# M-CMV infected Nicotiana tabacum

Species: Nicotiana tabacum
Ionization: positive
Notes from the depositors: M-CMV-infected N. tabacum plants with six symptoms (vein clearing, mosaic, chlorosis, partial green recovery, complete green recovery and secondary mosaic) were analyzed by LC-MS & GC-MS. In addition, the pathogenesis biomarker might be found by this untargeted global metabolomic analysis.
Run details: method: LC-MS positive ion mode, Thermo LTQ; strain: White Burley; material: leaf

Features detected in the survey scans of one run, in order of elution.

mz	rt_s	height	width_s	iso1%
523.1	179	4.5e4	3	-
277.4	179	3.2e4	2	-
787.9	179	2.4e4	2	55
613.9	179	2.3e4	2	38
612.2	179	2.3e4	4	-
574.1	179	2.0e4	3	-
585.9	179	1.9e4	2	40
369.2	179	1.7e4	3	-
330.1	179	1.6e4	2	-
790.0	179	1.3e4	3	-
611.3	179	1.2e4	3	-
376.2	179	1.2e4	4	-
537.1	179	9.2e3	7	-
430.2	179	8.1e3	2	-
782.9	179	7.9e3	5	-
527.1	179	7.7e3	4	52
372.4	179	7.7e3	4	-
290.2	179	1.7e4	3	-
176.1	179	1.5e4	18	-
315.3	179	1.5e4	2	-
588.0	179	1.3e4	3	-
374.2	179	1.2e4	3	-
633.4	179	1.1e4	3	63
504.3	179	1.0e4	3	-
509.4	179	1.0e4	3	-
316.3	179	9.5e3	2	-
253.3	179	9.0e3	3	-
580.5	179	9.0e3	3	56
592.2	179	8.4e3	2	-
325.3	179	7.9e3	3	-
601.5	179	7.5e3	3	-
160.2	180	1.6e4	35	-
389.3	180	1.2e4	3	-
231.2	180	1.1e4	3	-
308.6	180	1.0e4	5	-
375.9	180	8.6e3	3	-
469.3	180	3.2e4	2	25
346.1	180	1.2e4	6	-
387.1	181	3.3e4	2	-
409.4	181	2.2e4	2	35
263.0	181	1.1e4	2	-
464.3	181	1.7e4	2	50
414.0	182	3.0e4	2	-
220.2	182	1.7e4	3	-
221.3	182	9.6e3	4	-
142.1	182	3.7e4	2	-
519.2	182	2.5e4	2	-
303.5	182	2.0e4	5	-
415.0	182	1.7e4	1	-
559.4	182	1.1e4	2	43
443.5	182	1.1e4	2	-
314.1	182	1.0e4	5	-
437.3	182	8.4e3	3	-
390.2	182	8.0e3	4	-
282.2	182	7.8e3	9	-
307.2	183	9.3e3	3	-
343.3	183	9.2e3	2	-
312.3	183	8.1e3	5	-
496.4	183	2.5e4	2	48
209.2	183	2.3e4	13	-
498.3	183	8.6e3	3	-
736.6	184	1.2e4	3	-
256.2	185	3.0e4	2	-
370.2	185	2.6e4	3	-
162.0	185	2.2e4	4	-
257.3	185	1.4e4	2	-
332.0	185	1.7e4	2	-
309.3	185	1.3e4	9	-
331.1	185	8.9e3	3	-
258.2	186	1.2e4	4	-
406.5	186	1.1e4	5	-
107.0	186	1.1e4	13	-
462.4	186	1.0e4	2	-
291.3	186	8.2e3	3	-
315.4	186	4.1e4	2	32
596.4	187	1.6e4	3	34
442.4	187	1.2e4	2	43
100.0	187	9.3e3	27	-
617.4	187	8.9e3	5	52
437.3	187	1.1e4	2	-
266.2	188	2.2e4	3	-
346.3	188	3.4e4	2	-
85.0	188	2.1e4	14	-
347.4	188	2.0e4	2	-
158.2	188	1.5e4	11	-
92.1	188	1.3e4	36	-
368.3	188	1.1e4	3	-
294.5	188	9.2e3	3	-
423.4	188	1.7e4	3	27
310.1	189	1.3e4	7	-
345.3	189	8.1e3	4	-
323.3	189	1.5e4	2	-
552.5	189	9.9e3	4	-
476.4	190	4.3e4	2	25
356.1	190	3.0e4	2	31
559.4	190	2.5e4	2	34
303.5	190	2.3e4	6	-
536.5	190	2.2e4	2	-
340.2	190	1.5e4	2	-
324.3	190	1.3e4	5	-
